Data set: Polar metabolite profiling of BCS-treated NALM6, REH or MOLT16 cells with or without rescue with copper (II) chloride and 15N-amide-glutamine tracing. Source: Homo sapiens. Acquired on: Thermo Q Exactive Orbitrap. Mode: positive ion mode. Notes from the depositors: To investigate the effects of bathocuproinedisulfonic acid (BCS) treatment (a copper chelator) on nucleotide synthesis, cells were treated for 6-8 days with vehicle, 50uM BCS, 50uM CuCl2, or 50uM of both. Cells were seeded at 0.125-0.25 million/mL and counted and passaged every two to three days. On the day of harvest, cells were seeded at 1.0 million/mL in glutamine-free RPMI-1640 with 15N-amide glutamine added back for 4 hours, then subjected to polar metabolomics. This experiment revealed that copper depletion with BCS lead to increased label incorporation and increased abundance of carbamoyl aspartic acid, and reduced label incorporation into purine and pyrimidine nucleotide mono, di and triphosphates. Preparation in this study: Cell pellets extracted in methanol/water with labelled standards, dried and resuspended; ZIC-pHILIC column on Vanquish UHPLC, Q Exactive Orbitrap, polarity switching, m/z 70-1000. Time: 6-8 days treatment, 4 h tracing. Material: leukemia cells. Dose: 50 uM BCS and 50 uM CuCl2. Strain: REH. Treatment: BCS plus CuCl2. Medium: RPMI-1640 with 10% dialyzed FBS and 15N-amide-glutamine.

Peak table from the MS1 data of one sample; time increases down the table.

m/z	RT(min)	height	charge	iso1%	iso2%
201.051	7.30	2.3e5	-	-	-
325.063	7.30	1.8e5	-	-	-
199.072	7.30	1.7e5	-	-	-
217.118	7.30	1.3e5	-	-	-
248.113	7.30	1.3e5	-	-	-
391.097	7.30	1.2e5	-	-	-
311.107	7.30	1.0e5	-	-	-
195.062	7.30	9.7e4	-	-	-
373.123	7.30	9.6e4	-	-	-
166.061	7.30	9.6e4	-	-	-
272.123	7.30	7.8e4	-	-	-
284.076	7.33	3.7e5	-	-	-
367.004	7.33	2.9e5	-	-	-
109.040	7.33	1.9e5	-	-	-
417.113	7.33	1.5e5	-	-	-
143.045	7.33	1.3e5	-	-	-
187.108	7.33	1.2e5	-	-	-
319.112	7.33	1.2e5	-	-	-
241.082	7.33	8.7e4	-	-	-
421.144	7.33	7.4e4	-	-	-
205.191	7.33	7.3e4	-	-	-
454.054	7.35	2.9e5	-	-	-
538.005	7.35	2.6e5	1	31	-
124.081	7.35	2.4e5	-	-	-
371.052	7.35	2.0e5	-	-	-
227.066	7.35	2.0e5	-	-	-
190.108	7.35	1.9e5	-	-	-
438.123	7.35	1.3e5	-	-	-
211.071	7.35	1.2e5	-	-	-
211.054	7.35	1.1e5	-	-	-
186.040	7.35	9.6e4	-	-	-
233.065	7.35	8.3e4	-	-	-
308.096	7.35	8.1e4	-	-	-
177.066	7.35	7.6e4	-	-	-
229.082	7.38	7.8e5	1	12	-
306.081	7.38	6.4e5	1	14	-
202.071	7.38	5.5e5	-	-	-
155.045	7.38	4.1e5	-	-	-
184.061	7.38	3.3e5	-	-	-
124.050	7.38	2.9e5	-	-	-
272.076	7.38	2.7e5	-	-	-
399.102	7.38	2.0e5	-	-	-
320.077	7.38	1.9e5	-	-	-
228.050	7.38	1.6e5	-	-	-
137.035	7.38	1.5e5	-	-	-
425.139	7.38	1.3e5	-	-	-
194.049	7.38	1.2e5	-	-	-
307.112	7.38	1.2e5	-	-	-
329.097	7.38	1.1e5	-	-	-
242.113	7.38	1.0e5	-	-	-
277.074	7.38	8.7e4	-	-	-
205.082	7.38	7.3e4	-	-	-
137.082	7.40	8.5e5	-	-	-
124.082	7.40	6.4e5	-	-	-
145.099	7.40	3.3e5	-	-	-
278.099	7.40	1.6e5	-	-	-
107.061	7.40	1.1e5	-	-	-
328.063	7.40	1.0e5	-	-	-
151.050	7.40	9.1e4	-	-	-
124.073	7.40	9.0e4	-	-	-
120.045	7.40	8.3e4	-	-	-
341.046	7.40	7.4e4	-	-	-
85.040	7.43	8.9e5	-	-	-
99.055	7.43	8.3e5	-	-	-
99.068	7.43	3.1e5	-	-	-
97.064	7.43	3.1e5	-	-	-
124.080	7.43	1.9e5	-	-	-
96.056	7.43	1.8e5	-	-	-
194.103	7.45	2.0e5	-	-	-
275.075	7.45	8.5e4	-	-	-
379.106	7.45	7.9e4	-	-	-
220.082	7.47	6.0e5	-	-	-
192.087	7.47	5.5e5	-	-	-
123.044	7.47	5.0e5	-	-	-
384.152	7.47	4.2e5	-	-	-
319.064	7.47	3.4e5	-	-	-
261.060	7.47	2.2e5	-	-	-
289.072	7.47	2.1e5	-	-	-
212.103	7.47	2.0e5	-	-	-
786.159	7.47	1.5e5	-	-	-
183.029	7.47	1.4e5	-	-	-
155.034	7.47	1.2e5	-	-	-
141.018	7.47	1.1e5	-	-	-
383.053	7.47	1.1e5	-	-	-
143.034	7.47	1.1e5	-	-	-
189.124	7.47	9.8e4	-	-	-
136.039	7.50	3.0e5	-	-	-
197.045	7.50	2.7e5	-	-	-
209.045	7.50	1.8e5	-	-	-
154.990	7.50	1.1e5	-	-	-
124.100	7.52	3.5e5	-	-	-
323.079	7.52	1.0e5	-	-	-
110.071	7.55	8.6e5	-	-	-
122.072	7.55	8.1e5	-	-	-
156.077	7.55	7.5e5	-	-	-
246.068	7.55	6.6e5	-	-	-
97.076	7.55	6.0e5	-	-	-
127.076	7.55	5.6e5	-	-	-
138.103	7.55	5.5e5	-	-	-
155.093	7.55	5.1e5	-	-	-
